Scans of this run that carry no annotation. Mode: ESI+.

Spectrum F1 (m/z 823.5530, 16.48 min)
<m_z>163.1093 265.1441 370.3012 420.8871 493.1717 626.0201 653.8734 657.9847 823.5519</m_z>
<abundance>27 20 18 27 15 16 50 100 88</abundance>

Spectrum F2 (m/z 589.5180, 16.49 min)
<m_z>175.0337 232.9012 257.1876 301.0264 301.1964 308.9488 337.2447 343.2250 385.9450 411.0950 447.3171 553.0482</m_z>
<abundance>82 73 76 94 73 67 55 100 55 64 73 61</abundance>

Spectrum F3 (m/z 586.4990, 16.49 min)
<m_z>181.9559 189.0494 262.0656 273.1907 281.0326 299.0520</m_z>
<abundance>100 63 63 53 50 50</abundance>

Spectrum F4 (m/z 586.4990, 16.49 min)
<m_z>107.9699 111.0809 367.0831 436.2839 505.9724 552.8403</m_z>
<abundance>50 39 70 61 100 43</abundance>

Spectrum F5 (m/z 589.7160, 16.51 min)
<m_z>85.8830 232.1124 259.1331 300.0824 300.8957 333.6991 452.9554 465.7937 551.4072</m_z>
<abundance>38 100 41 44 30 33 30 33 39</abundance>

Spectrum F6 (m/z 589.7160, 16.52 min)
<m_z>165.9332 226.9493 243.9476 371.8376 389.1962 572.3288 578.2637</m_z>
<abundance>76 42 84 53 100 73 42</abundance>

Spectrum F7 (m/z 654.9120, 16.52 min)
<m_z>120.9958 314.9972 325.0383 383.8712 417.1688 426.9562 451.9424 460.1905 495.7950 533.3171 580.3828 611.4866 638.1610</m_z>
<abundance>100 33 27 27 52 35 45 32 27 30 27 27 27</abundance>

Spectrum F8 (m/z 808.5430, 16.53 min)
<m_z>362.9324 485.9523 490.9701 552.7391 612.9075 723.6370 774.7361 785.8893 791.5116 791.7823 808.5467</m_z>
<abundance>3 4 5 6 3 3 23 4 3 5 100</abundance>

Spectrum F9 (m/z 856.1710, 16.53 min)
<m_z>226.9586 243.9378 243.9614 362.9332 430.9100 447.8808 447.9038 447.9369 449.9594 515.9124 516.9044 517.0608 543.9428 583.8811 583.8976 590.0401 599.9187 600.8546 641.0657 651.8755 719.8859 720.6222 740.2809 743.0055 747.3135 772.9772 815.9785 834.9362 840.5109 841.9882 856.1704</m_z>
<abundance>8 8 8 9 26 7 20 10 9 22 7 20 8 7 9 14 7 7 7 7 24 17 8 7 10 8 14 9 7 7 100</abundance>

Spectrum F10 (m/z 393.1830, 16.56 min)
<m_z>101.9645 124.9437 126.9171 202.8840 212.7816 226.9051 249.8252 253.3034 262.8329 268.3329 268.8182 270.3264 270.8194 271.0881 271.1672 271.8428 272.8481 277.8636 279.2989 281.8452 282.8770 288.8284 290.8073 291.8253 292.3129 293.8162 294.8329 298.3005 301.3674 306.8467 310.8723 311.3673 311.8463 334.8445 375.0865 383.9172</m_z>
<abundance>17 11 18 12 14 13 19 19 12 13 12 25 24 15 40 21 12 33 16 13 31 14 13 25 20 11 11 13 41 33 100 15 14 12 23 19</abundance>

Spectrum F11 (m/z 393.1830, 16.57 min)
<m_z>109.0538 225.0454 230.8311 230.8966 235.8742 238.8501 240.8313 244.8181 248.8850 257.8035 265.3199 267.8397 268.3277 273.3370 275.8055 276.8165 278.3213 279.3048 282.8301 282.8555 282.8736 284.8159 292.8799 293.8166 297.3428 306.8471 310.8692 310.8880 311.8135 312.3690 317.2442 323.8553 334.8391 378.0760 380.7488 383.2896</m_z>
<abundance>8 8 10 12 8 10 7 7 8 9 7 8 7 11 12 12 9 7 8 10 20 8 10 7 10 7 100 50 14 13 8 10 32 10 7 9</abundance>

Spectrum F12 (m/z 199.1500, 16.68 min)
<m_z>55.9377 71.9302 71.9358 72.9366 72.9448 72.9859 72.9911 73.9944 76.9331 83.0853 89.9391 89.9447 93.9887 96.9621 97.9653 105.0150 106.9483 112.9591 113.9632 113.9747 116.9253 116.9307 116.9785 117.9365 117.9437 118.9192 122.9383 122.9466 140.9608</m_z>
<abundance>5 10 13 24 7 11 32 5 4 7 11 13 4 92 6 9 5 8 7 9 8 33 100 22 33 5 11 31 6</abundance>

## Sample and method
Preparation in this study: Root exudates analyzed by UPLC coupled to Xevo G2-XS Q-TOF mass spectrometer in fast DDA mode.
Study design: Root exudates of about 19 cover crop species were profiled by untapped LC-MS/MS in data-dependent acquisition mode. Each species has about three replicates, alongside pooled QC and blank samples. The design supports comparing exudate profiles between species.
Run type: pooled QC
Project: CoverCrop RootExudates LCMS/MS DDA
